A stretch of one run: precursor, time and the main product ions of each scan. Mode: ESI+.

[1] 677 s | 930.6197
1. '87.044': 0.058
2. '99.082': 0.032
3. '115.074': 0.025
4. '157.125': 0.034
5. '200.121': 0.036
6. '235.165': 0.023
7. '319.208': 0.027
8. '337.161': 0.033
9. '339.184': 0.025
10. '359.212': 0.036
11. '417.251': 0.040
12. '475.287': 0.044
13. '533.331': 0.044
14. '575.503': 0.073
15. '576.497': 0.028
16. '577.518': 0.103
17. '578.522': 0.065
18. '591.375': 0.047
19. '601.523': 0.126
20. '602.526': 0.061
21. '649.417': 0.041
22. '650.422': 0.027
23. '707.464': 0.056
24. '708.475': 0.027
25. '765.497': 0.031
26. '767.533': 0.023
27. '823.525': 0.047
28. '824.556': 0.026
29. '928.146': 0.046
30. '928.645': 0.039
31. '930.621': 1.000

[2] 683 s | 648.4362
1. '337.102': 0.059
2. '380.238': 0.052
3. '447.299': 0.057
4. '505.337': 0.042
5. '621.422': 0.039
6. '648.442': 1.000

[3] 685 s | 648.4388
1. '337.101': 0.046
2. '409.767': 0.037
3. '438.785': 0.034
4. '447.292': 0.071
5. '467.300': 0.034
6. '505.345': 0.031
7. '563.384': 0.033
8. '621.431': 0.032
9. '648.441': 1.000

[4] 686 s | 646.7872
1. '157.104': 0.661
2. '389.247': 0.791
3. '409.269': 0.661
4. '447.301': 0.782
5. '467.313': 0.855
6. '505.343': 0.702
7. '525.353': 0.855
8. '563.387': 1.000
9. '621.424': 0.645

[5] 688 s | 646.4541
1. '186.125': 0.675
2. '380.245': 0.846
3. '438.290': 0.724
4. '447.290': 0.927
5. '475.286': 1.000
6. '621.424': 0.862

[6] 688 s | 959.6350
1. '200.122': 0.030
2. '258.166': 0.044
3. '475.291': 0.058
4. '533.331': 0.038
5. '591.379': 0.058
6. '649.411': 0.076
7. '650.417': 0.029
8. '707.454': 0.067
9. '708.465': 0.050
10. '765.497': 0.038
11. '766.490': 0.031
12. '795.542': 0.033
13. '939.622': 0.036
14. '957.157': 0.049
15. '957.660': 0.088
16. '959.638': 1.000

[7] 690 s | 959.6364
1. '87.045': 0.049
2. '186.127': 0.039
3. '200.122': 0.066
4. '417.246': 0.085
5. '447.292': 0.040
6. '475.285': 0.041
7. '533.321': 0.062
8. '591.376': 0.053
9. '707.454': 0.067
10. '765.495': 0.069
11. '823.535': 0.041
12. '959.642': 1.000

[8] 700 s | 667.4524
1. '175.136': 0.042
2. '380.245': 0.037
3. '417.250': 0.037
4. '447.250': 0.036
5. '505.340': 0.038
6. '667.449': 1.000

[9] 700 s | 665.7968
1. '87.042': 0.634
2. '136.060': 0.683
3. '409.267': 1.000
4. '423.763': 0.911
5. '447.290': 0.935
6. '467.310': 0.902
7. '475.281': 0.805
8. '496.327': 0.618
9. '505.333': 0.675
10. '533.327': 0.626
11. '539.352': 0.967
12. '663.475': 0.618

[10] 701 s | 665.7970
1. '371.244': 1.000
2. '389.248': 0.812
3. '394.245': 0.979
4. '510.327': 0.875
5. '649.405': 0.969
6. '651.769': 0.844
7. '663.456': 0.896

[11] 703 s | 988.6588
1. '117.091': 0.068
2. '591.368': 0.052
3. '765.489': 0.055
4. '823.533': 0.046
5. '881.578': 0.046
6. '882.584': 0.054
7. '986.183': 0.049
8. '988.659': 1.000

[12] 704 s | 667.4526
1. '351.220': 0.045
2. '380.251': 0.041
3. '389.255': 0.043
4. '409.271': 0.056
5. '438.287': 0.042
6. '667.453': 1.000

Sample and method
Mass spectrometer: maXis
Method: C18 RP-UHPLC positive maXis
Run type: blank
Study: GFOP - Food - Plate16 fruit/veg
Keywords: Global FoodOmics, GFOP, food, fruit, vegetable, metabolome
